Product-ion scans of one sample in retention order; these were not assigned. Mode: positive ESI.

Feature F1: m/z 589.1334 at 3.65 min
m/z (Th):
95.028,97.027,98.036,109.078,112.050,129.106,131.081,144.080,152.053,153.060,177.055,181.045,182.086,188.069,221.125,279.058,309.035,408.261
RA:
12,34,12,10,45,11,12,10,100,16,11,24,10,38,11,11,9,15

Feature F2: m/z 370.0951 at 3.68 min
m/z (Th):
84.042,116.014,129.102,130.047,142.030,145.027,156.992,159.009,162.020,163.038,179.045,182.027,183.036,189.030,200.035,215.048,231.043,233.058
RA:
33,37,31,62,29,29,70,26,35,31,32,34,31,70,100,26,37,33

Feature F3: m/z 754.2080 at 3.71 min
m/z (Th):
97.029,98.030,112.050,113.051,119.034,127.037,148.036,180.065,188.071,205.095,211.069,226.081,227.072,244.092,323.085,550.120,551.123,552.119
RA:
17,3,100,7,3,4,3,3,7,4,3,3,10,9,6,21,3,3

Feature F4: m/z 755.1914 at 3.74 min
m/z (Th):
112.051,136.063,146.059,147.056,147.092,152.055,162.055,179.041,188.071,188.109,189.074,205.096,348.062,434.125,454.755,463.271,463.770,491.519
RA:
14,11,20,11,10,22,9,12,100,14,21,40,10,20,11,17,10,10

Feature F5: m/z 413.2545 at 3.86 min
m/z (Th):
84.046,101.070,112.087,115.085,120.078,129.102,156.074,171.149,196.107,198.123,226.119,300.167,347.211,359.240,396.237,396.735,407.755,410.216
RA:
16,25,21,40,17,100,19,67,17,39,25,19,33,20,21,20,32,16

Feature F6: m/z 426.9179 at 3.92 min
m/z (Th):
99.042,110.072,129.101,155.090,160.076,163.038,166.062,171.147,181.059,193.140,204.133,220.111,237.134,249.095,283.695,322.225,350.729,360.875
RA:
18,100,57,33,18,20,28,16,17,17,18,17,17,16,16,16,28,25

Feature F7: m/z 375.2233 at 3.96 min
m/z (Th):
86.097,115.097,129.101,130.047,132.044,135.043,145.026,155.117,159.111,162.020,163.038,163.073,164.042,179.048,191.000,215.048,220.098,230.128
RA:
12,13,14,16,14,23,17,20,31,16,100,15,23,13,15,21,15,31

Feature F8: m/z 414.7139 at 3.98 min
m/z (Th):
84.082,115.086,129.102,133.058,150.089,163.039,164.041,171.148,183.115,189.124,195.111,201.120,211.116,220.097,226.116,269.126,291.170,329.147
RA:
15,17,47,13,14,100,17,18,28,19,13,15,12,19,15,13,16,15

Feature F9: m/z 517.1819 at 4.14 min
m/z (Th):
130.065,132.080,144.081,145.084,171.091,173.107,188.071,217.097,218.100,219.104
RA:
1,1,100,10,2,1,1,53,7,1

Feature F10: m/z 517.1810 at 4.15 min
m/z (Th):
84.082,129.102,136.074,144.080,145.083,147.044,157.132,173.102,173.127,177.052,193.052,201.127,204.133,217.096,218.098,226.147,300.155,472.282
RA:
3,4,3,100,18,4,4,3,5,4,5,5,4,60,9,3,3,5

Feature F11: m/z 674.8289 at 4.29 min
m/z (Th):
116.068,136.075,175.119,185.055,188.070,202.083,233.091,234.093,250.116,261.089,278.113,317.108,347.133,354.215,371.241,444.314,480.175,665.820
RA:
31,100,27,17,37,27,48,18,27,33,51,28,23,36,37,24,22,17

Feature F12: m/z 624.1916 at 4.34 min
m/z (Th):
124.038,125.990,145.028,163.037,177.054,178.057,289.942,331.955,393.971,413.976,415.975,455.988,475.992,477.988,540.005,541.009,558.016,622.028
RA:
2,2,5,2,19,3,2,2,4,2,3,3,4,6,13,2,4,100

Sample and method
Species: Solanum tuberosum
Mass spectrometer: maXis Impact
Method: C18 reversed-phase, positive polarity, maXis Impact
Strain: Atlantic
Material: potato tuber
Treatment: Steamed
Flesh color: White
Title: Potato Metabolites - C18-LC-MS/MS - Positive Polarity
